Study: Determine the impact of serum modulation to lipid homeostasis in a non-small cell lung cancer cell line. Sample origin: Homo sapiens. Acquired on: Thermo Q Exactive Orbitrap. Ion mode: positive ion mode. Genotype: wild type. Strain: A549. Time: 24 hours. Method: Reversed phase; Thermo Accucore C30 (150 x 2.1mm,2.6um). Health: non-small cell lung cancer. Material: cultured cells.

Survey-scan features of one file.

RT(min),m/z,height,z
4.25,247.227,2.2e5,1
4.29,264.253,1.8e5,-
4.37,522.319,1.6e5,-
4.42,307.333,2.3e5,-
4.42,282.279,1.0e5,1
4.46,289.323,3.2e5,-
4.46,544.340,2.8e5,-
4.48,505.303,2.0e5,1
4.52,502.293,3.3e5,-
4.62,572.334,3.1e5,1
4.73,353.130,1.2e5,-
4.75,520.340,1.3e5,1
4.77,360.232,1.4e5,-
4.80,488.359,2.9e5,1
4.80,534.301,1.1e5,-
4.81,332.201,1.5e5,1
4.81,570.353,1.4e5,-
4.83,482.324,1.7e5,-
4.85,531.291,1.4e5,-
4.86,330.336,1.1e5,1
4.87,533.298,3.0e5,-
4.89,530.288,5.4e5,-
4.92,445.308,1.4e5,-
5.07,309.349,2.1e5,-
5.46,546.355,1.1e5,1
5.49,400.342,1.4e5,-
5.64,311.294,1.1e5,1
5.91,426.357,1.1e5,-
5.95,499.349,3.0e5,-
5.99,518.321,3.1e5,-
6.06,524.334,1.9e5,-
6.07,498.345,3.5e5,-
6.16,525.365,1.8e5,-
6.28,512.415,1.1e5,-
6.33,468.389,1.1e5,-
6.37,360.362,3.3e5,-
6.45,524.361,1.1e5,-
6.50,380.336,1.4e5,-
6.51,424.363,1.1e5,-
6.63,319.284,1.9e5,1
6.64,550.350,5.1e5,1
6.67,336.310,2.5e5,-
6.67,275.258,2.4e5,1
6.72,292.284,2.4e5,1
6.91,508.303,1.2e5,-
7.19,480.344,1.5e5,-
7.41,482.360,1.9e5,-
7.57,511.358,1.1e5,-
7.62,516.390,6.0e5,-
7.63,510.355,4.7e5,-
7.74,330.246,3.6e5,-
7.78,358.367,1.8e5,1
7.97,473.339,3.9e5,-
8.76,428.373,1.5e5,-
8.87,430.388,1.9e5,-
8.99,353.341,1.5e5,-
9.09,270.315,4.0e5,-
9.31,650.438,1.8e5,-
9.54,526.376,7.0e5,-
9.59,546.353,6.1e5,-
9.61,527.380,2.0e5,-
9.63,547.356,1.5e5,-
9.83,550.386,2.1e5,-
10.21,311.294,1.1e5,1
10.43,320.315,1.3e5,-
10.70,628.194,2.3e5,-
10.73,629.194,1.1e5,1
10.93,228.196,1.4e5,-
10.94,408.308,2.2e5,1
10.94,226.180,1.2e5,-
10.95,244.190,1.3e5,-
10.98,431.384,2.1e5,-
11.01,473.281,1.2e5,1
11.02,508.376,1.7e5,-
11.36,510.392,1.4e5,1
11.48,538.387,2.8e5,1
11.65,358.277,2.1e5,1
11.74,284.294,6.5e5,1
11.76,298.310,1.2e5,-
11.80,501.371,3.6e5,1
11.82,228.196,2.3e5,-
11.83,431.384,2.3e5,-
11.84,244.190,2.3e5,1
11.84,408.308,1.8e5,1
11.88,540.326,1.1e5,1
11.93,523.299,3.7e5,1
12.12,297.278,1.5e5,-
12.31,395.388,3.2e5,1
12.33,412.414,1.5e5,-
12.42,295.299,1.8e5,-
12.47,284.294,1.4e5,-
12.54,629.195,4.1e5,-
12.54,379.318,1.0e5,-
12.63,393.297,1.5e5,-
12.69,628.194,8.7e5,-
12.72,630.191,2.4e5,-
12.73,371.101,6.5e5,-
12.81,417.729,1.6e5,-
12.87,431.246,1.4e5,-
12.88,1195.825,1.3e5,-
12.88,631.192,1.0e5,-
12.89,435.321,1.3e5,-
12.90,431.237,3.2e5,1
12.91,279.158,5.6e5,1
12.91,1188.863,1.1e5,1
12.91,520.435,1.1e5,-
12.92,1193.819,3.7e5,1
12.92,547.360,1.7e5,-
12.92,482.456,1.5e5,-
12.93,454.292,8.4e5,1
12.93,826.618,4.6e5,1
12.93,408.310,1.8e5,1
12.93,450.357,1.2e5,-
12.93,251.127,1.1e5,-
12.94,554.176,5.0e5,-
12.94,552.402,4.2e5,1
12.94,422.325,2.2e5,1
12.94,445.120,2.2e5,-
12.94,465.429,1.6e5,-
12.94,388.393,1.2e5,-
12.94,449.336,1.1e5,-
12.95,492.403,1.4e5,-
12.96,464.372,1.4e5,-
12.96,301.140,1.2e5,-
13.01,522.204,1.2e5,-
13.04,373.098,1.1e5,-
13.09,298.310,2.6e5,-
13.13,388.342,3.1e5,-
13.13,416.373,1.1e5,-
13.14,371.315,5.7e5,1
13.14,703.213,2.6e5,-
13.14,336.326,1.4e5,-
13.15,311.294,3.2e5,-
13.16,393.297,3.6e5,1
13.16,341.305,1.2e5,-
13.17,704.211,1.4e5,-
13.26,369.351,1.3e5,1
13.29,312.326,2.7e5,-
13.56,538.145,1.8e5,-
13.57,401.341,1.4e5,-
13.65,313.321,2.3e5,1
13.66,312.326,1.4e5,-
13.75,705.211,1.6e5,1
13.83,702.213,1.1e6,-
13.86,703.214,5.7e5,1
13.92,726.506,1.9e5,-
13.98,441.334,2.1e5,-
14.05,749.543,2.6e5,1
14.12,538.423,1.8e5,1
14.12,746.520,1.1e5,-
14.17,494.360,2.1e5,1
14.19,407.349,1.2e5,-
14.21,342.336,1.2e5,-
14.28,326.341,1.1e6,1
14.30,299.313,1.7e5,-
14.33,298.310,1.0e6,-
14.34,368.425,8.6e5,1
14.34,334.307,2.8e5,1
14.35,357.383,2.0e5,1
14.39,749.543,6.0e5,1
14.39,437.435,4.3e5,1
14.39,459.417,1.2e5,1
14.40,454.461,3.0e5,1
14.43,596.222,2.1e5,1
14.50,652.490,1.3e5,1
14.64,489.427,1.7e5,1
14.64,752.521,1.6e5,1
14.65,484.472,2.0e5,1
14.65,552.196,1.3e5,-
14.68,507.477,1.4e5,-
14.69,524.503,2.0e5,1
14.74,612.163,5.3e5,-
14.76,623.385,2.7e5,1
14.77,678.506,4.2e5,1
14.79,640.412,1.7e5,-
14.81,376.297,1.7e5,-
14.81,647.511,1.5e5,1
14.82,798.278,2.8e5,1
14.82,779.230,2.6e5,-
14.83,776.296,5.3e5,1
14.83,758.285,3.9e5,1
14.83,793.322,1.8e5,1
14.84,383.399,4.1e5,1
14.85,355.368,6.8e5,-
14.85,778.230,6.2e5,-
14.85,675.675,4.6e5,1
14.85,321.315,4.0e5,-
14.85,791.307,2.3e5,1
14.85,697.657,1.7e5,1
14.85,780.229,1.1e5,-
14.86,774.281,1.1e6,1
14.87,796.262,2.5e5,1
14.88,340.348,3.4e5,-
14.88,554.514,1.0e5,-
14.89,613.163,2.3e5,-
14.89,329.156,1.5e5,-
14.90,614.161,1.5e5,-
14.91,322.077,1.8e5,-
14.94,750.503,1.2e5,1
14.97,441.297,3.0e5,-
15.05,419.315,6.1e5,-
15.06,385.273,4.4e5,1
15.06,673.527,4.2e5,1
15.06,388.283,2.9e5,1
15.07,887.553,5.4e5,1
15.07,889.499,3.9e5,1
15.07,895.519,2.3e5,1
15.07,911.480,1.9e5,1
15.07,488.394,1.1e5,-
15.07,867.516,1.1e5,1
15.07,892.509,1.0e5,1
15.08,420.318,1.6e5,-
15.08,754.537,1.1e5,1
15.09,917.501,1.4e5,-
15.09,356.371,1.3e5,-
15.13,647.422,2.7e5,1
15.14,704.522,4.1e5,1
15.16,433.331,1.6e5,1
15.25,682.459,1.7e5,-
15.31,860.543,1.6e5,1
15.33,582.544,1.4e5,1
15.40,886.559,3.6e5,1
15.40,892.578,2.0e5,1
15.47,671.242,1.4e5,-
15.47,692.521,1.3e5,1
15.50,730.539,1.9e5,1
15.50,791.307,1.7e5,1
15.51,774.280,1.7e5,-
15.53,670.241,2.6e5,-
15.54,672.239,1.1e5,1
15.58,742.537,1.1e5,-
15.59,661.527,2.2e5,1
15.60,666.428,2.5e5,1
15.61,649.401,2.4e5,1
15.65,779.590,3.2e5,1
15.66,776.579,1.5e5,-
15.67,739.506,1.1e5,-
15.68,696.475,1.1e6,1
15.68,463.378,2.3e5,-
15.68,485.360,1.6e5,1
15.69,774.281,1.2e5,1
15.71,791.307,2.6e5,1
15.74,852.553,2.5e5,1
15.74,876.290,1.5e5,1
15.75,688.179,2.1e5,-
15.76,892.579,1.5e5,1
15.76,887.562,1.4e5,1
15.76,758.285,1.1e5,-
15.77,701.430,2.8e5,1
15.78,325.125,1.1e6,-
15.78,724.506,1.6e5,-
15.79,686.182,6.3e5,1
15.79,589.225,5.0e5,-
15.79,397.146,4.2e5,-
15.79,886.559,2.6e5,-
15.79,874.274,2.1e5,1
15.79,719.569,1.4e5,1
15.79,271.115,1.0e5,-
15.81,626.215,1.7e5,-
15.84,649.401,3.8e5,1
15.85,752.521,2.5e5,1
15.86,755.532,2.2e5,1
15.86,477.466,1.4e5,1
15.86,777.574,1.1e5,-
15.91,283.069,2.4e5,-
15.94,479.482,4.1e5,1
15.95,496.508,4.6e5,1
15.95,501.463,1.2e5,1
15.96,750.563,2.2e5,1
15.97,791.307,3.5e5,1
15.97,687.544,2.7e5,-
15.97,688.548,2.7e5,-
15.97,691.558,1.7e5,1
15.97,774.280,1.6e5,1
15.97,823.296,1.5e5,1
15.98,702.504,2.5e5,1
15.98,689.552,2.4e5,-
15.99,683.532,6.6e5,1
15.99,647.422,5.2e5,1
15.99,686.541,2.7e5,-
16.00,778.537,5.6e5,-
16.00,717.553,4.2e5,1
16.00,690.555,1.7e5,-
16.01,828.553,3.4e5,1
16.02,447.346,1.1e5,1
16.06,566.552,2.2e5,1
16.06,549.524,1.4e5,1
16.07,566.456,2.9e5,-
16.08,526.519,3.0e5,1
16.08,531.474,1.9e5,1
16.08,888.574,1.1e5,1
16.09,783.550,3.5e5,1
16.09,662.511,1.4e5,1
16.10,780.539,4.8e5,-
16.10,753.573,1.2e5,1
16.10,509.492,1.1e5,-
16.15,854.569,5.2e5,1
16.15,712.526,4.3e5,1
16.15,715.536,3.6e5,1
16.16,705.516,1.6e5,-
16.17,485.339,1.4e5,1
16.17,668.465,1.4e5,-
16.17,492.440,1.2e5,-
16.18,671.474,1.6e5,-
16.21,788.571,1.7e5,-
16.21,596.560,1.1e5,1
16.22,781.547,9.3e5,1
16.22,340.357,2.3e5,1
16.22,785.560,2.2e5,-
16.23,878.569,2.9e5,1
16.24,787.567,2.5e5,-
16.24,756.553,1.8e5,-
16.24,686.579,1.3e5,-
16.24,385.273,1.1e5,-
16.25,838.559,8.1e5,1
16.25,844.578,4.5e5,1
16.25,843.514,1.9e5,1
16.25,786.563,1.4e5,-
16.25,339.289,1.2e5,-
16.26,697.525,1.1e6,1
16.26,791.307,8.9e5,1
16.26,679.556,7.7e5,1
16.26,683.569,7.1e5,1
16.26,774.280,5.8e5,1
16.26,776.296,3.9e5,1
16.26,796.262,2.7e5,1
16.26,789.573,2.3e5,-
16.26,841.568,1.9e5,1
16.26,687.582,1.8e5,1
16.26,819.338,1.2e5,-
16.27,758.285,2.2e5,1
16.27,798.278,1.8e5,1
16.27,830.552,1.4e5,1
16.27,701.539,1.1e5,-
16.28,849.534,1.1e5,-
16.30,731.532,5.1e5,1
16.30,728.521,3.8e5,1
16.31,779.541,2.6e5,-
16.31,696.566,1.7e5,-
16.32,697.569,2.8e5,1
16.32,1373.824,1.7e5,1
16.32,703.497,1.4e5,1
16.33,691.550,1.1e6,1
16.33,700.488,2.0e5,1
16.34,695.563,4.7e5,-
16.38,738.485,1.1e5,1
16.41,744.260,3.1e5,1
16.42,829.544,1.4e5,-
16.45,711.593,8.0e5,1
16.45,326.128,1.4e5,-
16.45,709.609,1.3e5,-
16.45,429.088,1.3e5,-
16.45,781.499,1.2e5,1
16.46,732.596,8.1e5,1
16.46,766.537,2.9e5,1
16.46,516.425,2.8e5,-
16.46,735.533,2.2e5,1
16.46,729.560,2.1e5,1
16.46,876.550,1.9e5,1
16.46,719.531,1.6e5,-
16.46,727.554,1.5e5,-
16.46,521.381,1.2e5,-
16.46,744.561,1.1e5,-
16.46,791.527,1.1e5,-
16.47,857.578,6.0e5,1
16.47,718.568,5.0e5,-
16.47,729.512,4.6e5,1
16.47,769.547,2.0e5,1
16.47,725.592,1.5e5,-
16.47,734.529,1.3e5,-
16.47,715.603,1.1e5,-
16.47,739.515,1.1e5,1
16.48,716.561,9.6e5,-
16.48,719.571,6.6e5,1
16.51,733.527,2.0e5,-
16.51,891.301,1.0e5,-
16.52,261.087,2.8e5,-
16.56,694.538,6.0e5,1
16.56,653.521,2.2e5,1
16.56,650.511,1.5e5,1
16.57,729.542,5.1e5,-
16.57,795.563,3.2e5,-
16.57,540.503,3.2e5,1
16.58,883.594,1.6e5,1
16.58,734.499,1.6e5,1
16.59,761.561,7.0e5,1
16.59,553.389,5.6e5,-
16.59,880.584,5.6e5,1
16.59,776.519,1.6e5,1
16.59,624.591,1.4e5,1
16.59,590.228,1.1e5,-
16.60,765.574,4.5e5,1
16.60,762.198,2.7e5,1
16.60,634.479,1.9e5,-
16.60,779.528,1.4e5,-
16.63,760.200,6.0e5,1
16.63,554.392,1.7e5,-
16.63,765.516,1.4e5,1
16.64,366.372,6.5e5,1
16.64,726.503,4.2e5,1
